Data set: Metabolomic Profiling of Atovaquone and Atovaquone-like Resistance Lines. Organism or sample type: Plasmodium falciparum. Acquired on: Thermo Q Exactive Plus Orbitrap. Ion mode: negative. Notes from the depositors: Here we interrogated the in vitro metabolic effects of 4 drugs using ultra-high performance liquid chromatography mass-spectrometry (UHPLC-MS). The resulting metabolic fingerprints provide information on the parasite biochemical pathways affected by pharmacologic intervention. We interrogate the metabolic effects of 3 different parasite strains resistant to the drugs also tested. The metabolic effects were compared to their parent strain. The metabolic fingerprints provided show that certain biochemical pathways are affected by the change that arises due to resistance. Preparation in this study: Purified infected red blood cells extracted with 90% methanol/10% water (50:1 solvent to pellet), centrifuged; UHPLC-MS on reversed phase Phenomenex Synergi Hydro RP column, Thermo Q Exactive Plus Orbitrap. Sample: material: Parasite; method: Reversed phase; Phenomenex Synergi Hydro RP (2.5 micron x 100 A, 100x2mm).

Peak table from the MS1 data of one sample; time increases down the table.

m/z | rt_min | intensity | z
338.270 | 20.10 | 1.1e5 | -
531.455 | 20.10 | 8.6e4 | -
323.271 | 20.10 | 8.5e4 | -
335.234 | 20.10 | 7.3e4 | -
575.462 | 20.10 | 7.3e4 | 1
429.253 | 20.10 | 5.9e4 | -
350.217 | 20.10 | 5.7e4 | -
277.164 | 20.10 | 5.4e4 | -
332.200 | 20.11 | 3.0e5 | 1
405.276 | 20.11 | 1.6e5 | 1
329.281 | 20.11 | 1.1e5 | -
484.376 | 20.11 | 1.1e5 | -
253.142 | 20.11 | 1.0e5 | -
465.297 | 20.11 | 9.4e4 | 1
660.551 | 20.11 | 9.2e4 | 1
367.213 | 20.11 | 8.0e4 | -
424.355 | 20.11 | 6.8e4 | -
636.531 | 20.11 | 6.3e4 | -
306.184 | 20.11 | 5.2e4 | -
429.370 | 20.12 | 2.1e5 | 1
451.318 | 20.12 | 1.7e5 | 1
453.370 | 20.12 | 1.6e5 | 1
281.224 | 20.12 | 1.6e5 | -
460.332 | 20.12 | 1.1e5 | -
426.359 | 20.12 | 7.9e4 | -
330.265 | 20.12 | 6.8e4 | -
395.328 | 20.12 | 5.3e4 | -
427.273 | 20.12 | 4.9e4 | -
500.278 | 20.12 | 4.9e4 | -
653.537 | 20.12 | 4.8e4 | -
484.412 | 20.13 | 2.7e5 | 1
263.165 | 20.13 | 2.2e5 | 1
314.234 | 20.13 | 2.2e5 | 1
310.239 | 20.13 | 1.7e5 | 1
357.276 | 20.13 | 1.7e5 | -
468.963 | 20.13 | 9.9e4 | -
481.329 | 20.13 | 6.4e4 | -
424.391 | 20.13 | 6.0e4 | -
495.380 | 20.13 | 5.8e4 | -
508.412 | 20.13 | 5.6e4 | -
341.281 | 20.13 | 5.3e4 | -
254.213 | 20.13 | 5.1e4 | -
511.412 | 20.13 | 4.8e4 | -
330.208 | 20.13 | 4.7e4 | -
297.255 | 20.13 | 4.7e4 | -
470.441 | 20.15 | 2.3e5 | -
405.253 | 20.15 | 2.2e5 | 1
429.297 | 20.15 | 1.6e5 | 1
638.548 | 20.15 | 8.9e4 | 1
460.368 | 20.15 | 8.8e4 | -
465.370 | 20.15 | 7.8e4 | -
389.240 | 20.15 | 7.5e4 | -
360.276 | 20.15 | 5.0e4 | -
415.354 | 20.16 | 2.9e5 | 1
533.432 | 20.16 | 2.9e5 | 1
312.218 | 20.16 | 2.5e5 | 1
401.302 | 20.16 | 1.9e5 | 1
304.186 | 20.16 | 1.5e5 | -
391.310 | 20.16 | 1.1e5 | -
493.365 | 20.16 | 1.0e5 | -
377.258 | 20.16 | 9.1e4 | -
361.250 | 20.16 | 8.4e4 | -
522.453 | 20.16 | 7.9e4 | -
352.213 | 20.16 | 7.3e4 | -
345.232 | 20.18 | 1.5e5 | -
968.638 | 20.18 | 4.9e4 | -
371.255 | 20.19 | 1.8e5 | 1
473.125 | 20.19 | 1.4e5 | 1
449.302 | 20.19 | 1.3e5 | 1
449.080 | 20.19 | 1.2e5 | -
309.255 | 20.19 | 1.1e5 | -
445.321 | 20.19 | 1.0e5 | -
303.193 | 20.19 | 8.5e4 | -
532.425 | 20.19 | 8.4e4 | -
347.211 | 20.19 | 8.2e4 | -
347.229 | 20.19 | 4.7e4 | -
441.297 | 20.20 | 1.6e5 | 1
417.253 | 20.20 | 9.5e4 | -
285.207 | 20.20 | 9.4e4 | -
461.303 | 20.20 | 8.8e4 | -
485.279 | 20.20 | 5.4e4 | -
375.279 | 20.20 | 5.1e4 | -
371.292 | 20.21 | 2.2e5 | 1
416.277 | 20.21 | 1.4e5 | -
486.428 | 20.21 | 8.0e4 | -
351.237 | 20.21 | 4.8e4 | -
386.211 | 20.21 | 4.8e4 | -
322.239 | 20.22 | 1.2e5 | -
444.308 | 20.22 | 7.3e4 | -
467.385 | 20.22 | 6.5e4 | -
485.233 | 20.22 | 5.5e4 | -
396.276 | 20.23 | 2.5e5 | 1
334.239 | 20.23 | 1.6e5 | 1
556.470 | 20.23 | 1.3e5 | 1
433.357 | 20.23 | 1.3e5 | 1
291.160 | 20.23 | 1.0e5 | -
612.569 | 20.23 | 7.5e4 | 1
420.264 | 20.23 | 6.6e4 | -
347.094 | 20.23 | 6.2e4 | -
257.212 | 20.23 | 5.8e4 | -
397.380 | 20.23 | 5.7e4 | -
403.297 | 20.23 | 5.1e4 | -
580.433 | 20.23 | 5.0e4 | -
376.232 | 20.24 | 8.2e4 | -
494.397 | 20.25 | 1.4e5 | 1
407.269 | 20.26 | 8.2e4 | -
257.166 | 20.26 | 8.0e4 | -
311.117 | 20.26 | 5.9e4 | -
371.139 | 20.27 | 9.7e4 | -
384.232 | 20.27 | 9.5e4 | 1
262.181 | 20.28 | 1.7e5 | 1
465.334 | 20.28 | 1.6e5 | 1
408.276 | 20.28 | 1.1e5 | 1
346.260 | 20.28 | 8.3e4 | -
348.276 | 20.28 | 7.2e4 | -
529.348 | 20.28 | 5.0e4 | -
375.266 | 20.29 | 1.0e5 | 1
466.365 | 20.29 | 7.7e4 | -
384.276 | 20.29 | 7.4e4 | -
375.242 | 20.29 | 6.4e4 | -
305.176 | 20.29 | 6.3e4 | -
339.266 | 20.29 | 6.1e4 | -
674.567 | 20.32 | 7.4e4 | -
277.181 | 20.32 | 4.8e4 | -
307.159 | 20.33 | 5.8e4 | -
630.560 | 20.34 | 9.3e4 | 1
408.259 | 20.36 | 8.8e4 | -
340.250 | 20.37 | 1.7e5 | 1
405.314 | 20.37 | 8.1e4 | -
436.319 | 20.37 | 6.5e4 | -
493.962 | 20.37 | 6.5e4 | -
352.213 | 20.38 | 6.2e4 | -
404.281 | 20.38 | 5.0e4 | 1
694.958 | 20.39 | 1.6e5 | -
315.254 | 20.39 | 6.3e4 | -
340.213 | 20.40 | 2.9e5 | 1
269.212 | 20.40 | 2.5e5 | 1
297.153 | 20.40 | 1.4e5 | -
433.308 | 20.40 | 1.4e5 | 1
366.265 | 20.40 | 8.2e4 | -
400.307 | 20.40 | 5.8e4 | -
426.287 | 20.40 | 4.9e4 | -
335.211 | 20.41 | 1.6e5 | 1
378.229 | 20.41 | 1.3e5 | 1
345.240 | 20.41 | 5.2e4 | -
493.329 | 20.42 | 5.8e4 | -
518.443 | 20.42 | 4.8e4 | -
298.239 | 20.43 | 6.9e4 | -
472.412 | 20.43 | 5.1e4 | -
254.249 | 20.44 | 1.5e5 | 1
479.313 | 20.44 | 6.5e4 | -
457.402 | 20.45 | 2.7e5 | 1
561.446 | 20.45 | 2.0e5 | 1
517.439 | 20.45 | 1.6e5 | -
433.357 | 20.45 | 1.0e5 | 1
482.405 | 20.45 | 7.3e4 | -
397.380 | 20.45 | 7.0e4 | -
537.426 | 20.45 | 6.7e4 | -
399.360 | 20.46 | 5.6e4 | -
441.289 | 20.46 | 5.6e4 | 1
362.271 | 20.47 | 4.8e4 | -
433.248 | 20.48 | 6.8e4 | -
334.287 | 20.48 | 5.5e4 | -
481.401 | 20.49 | 2.5e5 | -
477.334 | 20.49 | 1.1e5 | 1
560.450 | 20.49 | 9.9e4 | -
346.260 | 20.49 | 9.4e4 | -
453.290 | 20.49 | 5.0e4 | -
433.320 | 20.49 | 4.7e4 | -
414.334 | 20.50 | 7.0e4 | -
428.277 | 20.50 | 5.3e4 | 1
427.318 | 20.51 | 1.3e5 | 1
451.355 | 20.51 | 8.9e4 | 1
427.282 | 20.52 | 2.0e5 | 1
403.237 | 20.52 | 7.5e4 | -
393.313 | 20.53 | 5.1e4 | -
361.263 | 20.57 | 2.8e5 | -
271.228 | 20.57 | 2.0e5 | -
325.286 | 20.57 | 2.0e5 | 1
385.344 | 20.57 | 1.6e5 | 1
413.339 | 20.57 | 1.1e5 | -
363.260 | 20.57 | 8.4e4 | -
518.960 | 20.57 | 4.9e4 | -
268.228 | 20.57 | 4.6e4 | -
421.308 | 20.58 | 2.7e5 | 1
330.229 | 20.58 | 1.7e5 | 1
412.271 | 20.58 | 1.6e5 | 1
348.255 | 20.58 | 8.2e4 | 1
382.297 | 20.58 | 7.7e4 | -
362.247 | 20.58 | 7.0e4 | -
414.315 | 20.58 | 6.9e4 | -
372.276 | 20.58 | 6.6e4 | -
378.338 | 20.58 | 6.3e4 | 1
424.344 | 20.58 | 4.9e4 | -
447.336 | 20.61 | 2.1e5 | 1
357.276 | 20.61 | 1.6e5 | 1
459.300 | 20.62 | 7.0e4 | -
523.375 | 20.62 | 5.5e4 | -
326.270 | 20.63 | 6.0e4 | -
411.323 | 20.64 | 2.3e5 | 1
